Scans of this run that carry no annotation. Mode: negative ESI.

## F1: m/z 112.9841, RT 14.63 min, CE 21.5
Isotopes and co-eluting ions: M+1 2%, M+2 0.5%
m/z  intensità
68.9942  100
112.9842  10

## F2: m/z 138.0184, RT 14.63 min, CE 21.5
m/z  intensità
62.3829  4
78.1197  5
97.2639  10
97.2698  10
108.0199  6
108.0508  5
120.4737  5
130.4689  6
138.0184  100

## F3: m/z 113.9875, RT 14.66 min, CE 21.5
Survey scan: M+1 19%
m/z  intensità
59.0487  5
68.9942  100
69.9975  92
70.8847  12
75.8960  3
97.9298  4
113.9876  21

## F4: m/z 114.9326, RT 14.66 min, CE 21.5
m/z  intensità
68.9942  100
97.9297  7
99.9242  57
114.9326  93

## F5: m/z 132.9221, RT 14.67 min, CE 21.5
m/z  intensità
100.9321  5
115.9193  100
116.9192  5
132.9220  20

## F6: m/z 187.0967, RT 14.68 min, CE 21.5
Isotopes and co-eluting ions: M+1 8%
m/z  intensità
67.8901  3
115.9192  3
125.0958  42
129.0540  3
142.8967  4
143.8976  10
158.8918  7
159.8925  14
187.0966  100

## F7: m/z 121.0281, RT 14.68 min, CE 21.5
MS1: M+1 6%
m/z  intensità
61.6359  3
66.1726  3
72.4290  3
76.0952  4
97.2675  16
121.0281  100

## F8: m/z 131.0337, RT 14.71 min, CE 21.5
m/z  intensità
53.0173  3
68.9793  100
85.0643  7
87.0436  15
99.9244  6
113.9246  10

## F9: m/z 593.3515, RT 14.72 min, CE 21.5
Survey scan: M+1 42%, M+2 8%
m/z  intensità
51.0558  6
100.9322  14
115.9193  32
158.9741  100
229.9792  7
324.2544  7
433.7599  8
495.6566  8

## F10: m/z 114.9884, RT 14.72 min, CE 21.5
m/z  intensità
62.0720  9
68.9941  100
97.9296  14
99.9242  100
114.9889  25

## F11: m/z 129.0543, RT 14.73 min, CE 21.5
m/z  intensità
55.9733  30
66.1584  35
71.1726  45
71.1766  100
80.5987  29
81.6934  32
85.0280  41

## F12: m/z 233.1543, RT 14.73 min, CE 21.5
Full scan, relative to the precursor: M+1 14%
m/z  intensità
83.0487  1
94.9743  1
188.2261  1
233.1543  100

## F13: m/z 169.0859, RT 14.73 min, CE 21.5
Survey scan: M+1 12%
m/z  intensità
70.4610  7
70.9068  28
117.4277  6
118.3548  7
125.0959  100
169.0860  31

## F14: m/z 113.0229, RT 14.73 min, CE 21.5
m/z  intensità
68.9942  100

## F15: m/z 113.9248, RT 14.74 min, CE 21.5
m/z  intensità
54.9738  3
59.0488  3
68.9942  100
69.9975  95
70.0288  3
97.9300  4
113.9247  36

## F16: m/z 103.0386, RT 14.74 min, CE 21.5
m/z  intensità
57.0331  100
59.0487  19
93.0324  12
103.0387  34

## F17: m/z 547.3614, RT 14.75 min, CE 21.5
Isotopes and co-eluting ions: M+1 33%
m/z  intensità
68.9941  10
112.9841  100

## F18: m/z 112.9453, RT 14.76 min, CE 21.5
m/z  intensità
68.9942  100

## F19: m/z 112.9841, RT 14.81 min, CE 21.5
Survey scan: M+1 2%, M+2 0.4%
m/z  intensità
68.9942  100
112.9841  10

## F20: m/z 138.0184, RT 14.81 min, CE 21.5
m/z  intensità
60.2970  4
71.1752  20
108.0204  9
138.0183  100

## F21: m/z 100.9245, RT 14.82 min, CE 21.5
m/z  intensità
79.0419  4
100.9245  100

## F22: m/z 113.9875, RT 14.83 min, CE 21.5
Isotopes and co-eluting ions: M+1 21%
m/z  intensità
59.0486  2
68.9942  100
69.9975  91
97.9297  5
113.9876  21

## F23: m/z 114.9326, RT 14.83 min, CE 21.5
m/z  intensità
68.9942  88
97.9300  7
99.9244  68
114.9327  100

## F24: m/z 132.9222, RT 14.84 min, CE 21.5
m/z  intensità
100.9320  7
115.9193  100
116.9193  4
132.9221  20

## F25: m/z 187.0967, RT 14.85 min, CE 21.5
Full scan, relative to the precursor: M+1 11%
m/z  intensità
107.0819  3
115.9195  5
116.9271  4
125.0605  5
125.0957  43
129.9195  3
142.8967  11
143.8973  9
158.8916  12
159.8924  15
187.0967  100

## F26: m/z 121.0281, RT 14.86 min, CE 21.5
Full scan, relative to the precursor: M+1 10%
m/z  intensità
50.0757  4
61.0538  3
65.0970  3
93.8822  3
121.0282  100

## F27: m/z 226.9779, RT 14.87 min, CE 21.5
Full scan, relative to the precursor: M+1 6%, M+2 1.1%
m/z  intensità
68.9941  8
112.9841  100

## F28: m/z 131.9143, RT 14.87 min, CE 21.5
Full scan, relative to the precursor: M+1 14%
m/z  intensità
55.2972  3
56.3586  2
62.2579  2
64.8472  2
65.6338  2
70.6021  18
74.5809  2
77.2007  3
82.6713  2
99.9242  12
100.9318  6
115.9193  100

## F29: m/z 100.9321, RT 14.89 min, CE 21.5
m/z  intensità
51.0713  1
68.9802  26
100.9321  100

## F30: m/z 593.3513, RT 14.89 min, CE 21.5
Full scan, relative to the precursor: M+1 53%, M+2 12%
m/z  intensità
97.9910  3
100.9319  15
104.0111  3
112.0508  2
115.9193  37
158.9744  100
169.1267  3
241.9985  3
506.4206  3

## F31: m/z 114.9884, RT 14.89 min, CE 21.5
m/z  intensità
68.9942  60
75.0307  4
97.9297  12
99.9242  100
114.9882  6

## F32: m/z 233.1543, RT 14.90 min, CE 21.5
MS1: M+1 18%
m/z  intensità
50.6004  1
52.4670  1
70.6296  9
70.6337  3
88.0495  1
92.6014  1
188.9419  3
233.1542  100

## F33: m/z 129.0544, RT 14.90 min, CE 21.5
m/z  intensità
70.7952  100
85.0279  23
93.8667  19
99.9238  21

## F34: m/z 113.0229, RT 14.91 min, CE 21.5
m/z  intensità
68.9942  100

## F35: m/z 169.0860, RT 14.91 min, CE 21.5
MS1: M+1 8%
m/z  intensità
50.0254  6
125.0957  100
169.0858  34

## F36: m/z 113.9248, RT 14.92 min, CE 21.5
m/z  intensità
59.0486  3
68.9942  100
69.9975  90
96.0555  2
97.9297  9
113.9248  70

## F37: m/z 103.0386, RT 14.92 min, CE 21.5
m/z  intensità
57.0330  100
59.0488  20
75.0740  15
100.9246  19
103.0384  37

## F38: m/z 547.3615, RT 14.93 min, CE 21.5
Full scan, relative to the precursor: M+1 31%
m/z  intensità
68.9941  9
112.9841  100

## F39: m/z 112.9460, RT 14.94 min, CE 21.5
m/z  intensità
68.9942  100

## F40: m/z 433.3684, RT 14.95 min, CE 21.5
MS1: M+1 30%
m/z  intensità
389.3787  7
433.3684  100

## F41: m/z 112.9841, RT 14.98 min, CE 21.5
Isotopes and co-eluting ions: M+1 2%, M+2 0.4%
m/z  intensità
68.9942  100
112.9841  10

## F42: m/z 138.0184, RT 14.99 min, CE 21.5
m/z  intensità
50.6584  6
55.6655  6
70.5004  43
96.2620  6
104.9573  7
108.0200  11
138.0183  100

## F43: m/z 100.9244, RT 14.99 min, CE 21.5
m/z  intensità
51.9849  5
100.9245  100

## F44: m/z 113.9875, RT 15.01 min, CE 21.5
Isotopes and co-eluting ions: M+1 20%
m/z  intensità
68.9942  100
69.9976  98
97.0445  3
97.9298  6
113.9875  19

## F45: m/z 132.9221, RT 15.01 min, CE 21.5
m/z  intensità
100.9322  6
115.9193  100
116.9192  5
132.9222  16

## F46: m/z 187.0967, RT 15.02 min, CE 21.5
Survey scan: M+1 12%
m/z  intensità
99.9241  6
125.0959  53
142.8970  6
143.8973  10
158.8923  19
159.8926  11
169.0855  4
187.0967  100

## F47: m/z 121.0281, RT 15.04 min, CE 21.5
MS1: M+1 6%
m/z  intensità
57.1142  3
70.6734  24
99.3543  4
118.8902  4
121.0281  100

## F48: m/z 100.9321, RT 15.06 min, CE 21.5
m/z  intensità
54.0163  2
100.9320  100

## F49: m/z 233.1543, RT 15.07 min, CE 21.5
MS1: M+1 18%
m/z  intensità
83.0484  1
90.0844  1
94.1259  1
182.8218  1
188.9412  2
233.1543  100

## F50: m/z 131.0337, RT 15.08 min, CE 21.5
m/z  intensità
58.9597  28
65.0358  23
85.0643  38
87.0435  86
99.9241  52
108.9233  24
113.9247  100
131.0336  51

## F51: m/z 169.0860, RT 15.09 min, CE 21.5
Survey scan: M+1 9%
m/z  intensità
70.9046  37
71.0487  11
81.9941  8
97.0643  7
99.0316  6
125.0958  100
169.0861  40

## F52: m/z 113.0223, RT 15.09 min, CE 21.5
m/z  intensità
68.9942  100

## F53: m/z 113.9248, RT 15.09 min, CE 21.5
m/z  intensità
68.9283  54
68.9325  49
68.9942  100
69.9975  90
89.1128  3
97.9295  4
113.9246  31

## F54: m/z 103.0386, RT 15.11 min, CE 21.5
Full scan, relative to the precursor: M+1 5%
m/z  intensità
57.0330  26
59.0488  5
68.9906  100
81.9327  3
103.0386  10

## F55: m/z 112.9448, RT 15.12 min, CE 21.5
m/z  intensità
68.9942  100

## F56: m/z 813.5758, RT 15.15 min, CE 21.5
m/z  intensità
63.9446  7
71.8794  8
107.8678  8
140.1719  9
158.0729  9
236.0826  9
269.2489  100
279.2325  69
291.7213  10
466.5517  10
471.7757  8
646.4660  9
726.5154  33

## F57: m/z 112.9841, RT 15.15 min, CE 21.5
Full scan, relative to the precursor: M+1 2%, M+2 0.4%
m/z  intensità
68.9942  100
112.9842  10

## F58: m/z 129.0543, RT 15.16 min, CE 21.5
m/z  intensità
70.0434  55
70.0477  100
85.0279  22
90.8846  14

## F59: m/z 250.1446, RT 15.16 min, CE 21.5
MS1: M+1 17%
m/z  intensità
51.5826  4
52.6496  4
58.5656  4
71.1758  19
94.4702  4
138.8019  4
153.0232  4
154.4406  4
250.1445  100

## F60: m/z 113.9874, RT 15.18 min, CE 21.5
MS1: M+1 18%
m/z  intensità
68.9942  100
69.9976  92
70.8814  13
70.8857  6
97.9300  5
113.9875  16

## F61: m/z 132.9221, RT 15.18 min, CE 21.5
m/z  intensità
73.9625  2
100.9321  5
115.9193  100
116.9192  4
132.9219  23

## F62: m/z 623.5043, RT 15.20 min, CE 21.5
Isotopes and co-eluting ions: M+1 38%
m/z  intensità
135.1105  3
149.8403  2
176.8448  2
214.0034  2
255.9300  3
270.8538  2
289.9335  2
392.2657  3
409.2947  2
616.5103  3
623.5046  100

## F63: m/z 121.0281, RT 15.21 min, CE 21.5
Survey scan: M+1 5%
m/z  intensità
76.0286  4
96.0154  4
96.9438  4
121.0281  100

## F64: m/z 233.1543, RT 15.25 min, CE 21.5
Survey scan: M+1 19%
m/z  intensità
55.1267  1
70.1698  13
72.6011  1
83.9727  1
131.9868  1
172.3520  1
233.1542  100

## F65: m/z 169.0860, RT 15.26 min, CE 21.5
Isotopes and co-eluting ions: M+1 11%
m/z  intensità
71.0486  9
125.0598  12
125.0958  100
169.0858  30

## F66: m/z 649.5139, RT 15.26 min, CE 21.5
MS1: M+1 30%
m/z  intensità
51.9755  5
61.0093  6
68.9942  14
112.9841  100
242.2347  6

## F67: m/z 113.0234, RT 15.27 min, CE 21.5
m/z  intensità
68.9942  100

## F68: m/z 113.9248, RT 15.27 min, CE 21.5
m/z  intensità
55.9871  3
59.0489  5
68.9912  55
68.9944  46
69.9975  100
97.9297  4
113.9249  54

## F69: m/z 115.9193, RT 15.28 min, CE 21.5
m/z  intensità
99.9242  9
115.9193  100

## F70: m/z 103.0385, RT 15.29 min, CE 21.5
m/z  intensità
57.0330  100
59.0487  22
103.0388  33

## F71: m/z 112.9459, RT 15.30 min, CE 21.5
m/z  intensità
68.9942  100

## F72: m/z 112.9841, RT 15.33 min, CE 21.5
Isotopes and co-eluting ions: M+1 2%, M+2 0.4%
m/z  intensità
68.9942  100
112.9841  10

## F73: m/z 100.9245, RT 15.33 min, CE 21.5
m/z  intensità
83.1043  3
100.9245  100

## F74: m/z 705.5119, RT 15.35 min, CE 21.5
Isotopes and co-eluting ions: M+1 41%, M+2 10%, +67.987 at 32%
m/z  intensità
51.1659  21
52.1962  16
53.1395  17
71.1748  100
116.2560  21
116.8992  19
145.8217  21
279.2324  60

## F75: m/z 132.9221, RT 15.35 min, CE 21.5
m/z  intensità
70.8839  4
100.9322  7
115.9193  100
116.9195  4
132.9221  23

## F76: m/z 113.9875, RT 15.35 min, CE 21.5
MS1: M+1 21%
m/z  intensità
59.0787  3
68.9942  100
69.9976  86
70.0432  8
70.0474  22
97.9298  10
113.9876  18

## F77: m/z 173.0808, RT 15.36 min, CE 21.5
m/z  intensità
59.0121  9
89.0849  7
111.0802  61
116.9269  15
135.9454  7
173.0809  100

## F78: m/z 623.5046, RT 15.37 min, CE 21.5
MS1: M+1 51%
m/z  intensità
144.9517  1
167.9131  1
188.1508  1
205.1590  3
523.5610  1
576.3698  1
618.3162  1
623.5040  100

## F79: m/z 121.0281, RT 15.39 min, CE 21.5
m/z  intensità
60.6728  3
67.7915  3
69.9642  6
69.9684  31
81.2333  4
96.1395  4
97.2670  5
121.0281  100

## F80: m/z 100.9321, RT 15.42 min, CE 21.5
m/z  intensità
99.9243  33
100.9027  1
100.9245  37
100.9321  100

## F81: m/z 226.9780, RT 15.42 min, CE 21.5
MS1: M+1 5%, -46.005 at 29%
m/z  intensità
68.9942  8
112.9842  100
158.9747  3

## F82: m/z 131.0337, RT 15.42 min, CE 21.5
m/z  intensità
51.0298  10
87.0435  42
99.9244  30
113.9248  100
131.0339  22

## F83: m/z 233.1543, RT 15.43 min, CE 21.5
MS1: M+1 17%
m/z  intensità
60.0863  1
138.0966  2
233.1541  100

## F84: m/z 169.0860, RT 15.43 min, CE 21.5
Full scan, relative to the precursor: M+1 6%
m/z  intensità
60.9024  7
68.0340  7
71.0486  10
125.0958  100
169.0858  38

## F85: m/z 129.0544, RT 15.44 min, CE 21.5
m/z  intensità
50.0566  65
55.0569  57
78.0721  59
85.0279  100
101.0230  64
129.0541  74

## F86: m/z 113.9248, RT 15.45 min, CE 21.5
m/z  intensità
68.9942  100
69.9975  92
70.9028  11
70.9070  7
70.9295  3
97.9295  8
113.9248  75

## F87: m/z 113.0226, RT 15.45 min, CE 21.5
m/z  intensità
68.9942  100

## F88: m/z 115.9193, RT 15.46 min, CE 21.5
m/z  intensità
99.9243  10
115.9193  100

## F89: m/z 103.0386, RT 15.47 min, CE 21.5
m/z  intensità
57.0330  100
59.0486  27
100.9241  12
103.0383  37

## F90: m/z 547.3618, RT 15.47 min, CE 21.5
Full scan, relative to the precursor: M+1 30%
m/z  intensità
68.9943  8
77.8891  5
77.9672  4
106.9625  4
108.0076  4
112.9842  100
114.8948  5
262.9382  5

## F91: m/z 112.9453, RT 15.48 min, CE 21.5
m/z  intensità
68.9942  100

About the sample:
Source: Solanum lycopersicum
Mass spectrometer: Thermo Q Exactive Plus Orbitrap
Study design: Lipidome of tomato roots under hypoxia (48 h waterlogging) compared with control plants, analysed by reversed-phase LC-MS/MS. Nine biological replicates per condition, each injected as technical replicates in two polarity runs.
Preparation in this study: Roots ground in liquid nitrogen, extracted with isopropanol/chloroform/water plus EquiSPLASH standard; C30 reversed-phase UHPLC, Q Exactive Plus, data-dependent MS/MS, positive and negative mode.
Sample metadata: method: C30 reversed phase, negative mode; strain: Moneymaker; extract: isopropanol/chloroform/methanol lipid extraction; material: roots; treatment: hypoxia (48 h waterlogging)
Dataset: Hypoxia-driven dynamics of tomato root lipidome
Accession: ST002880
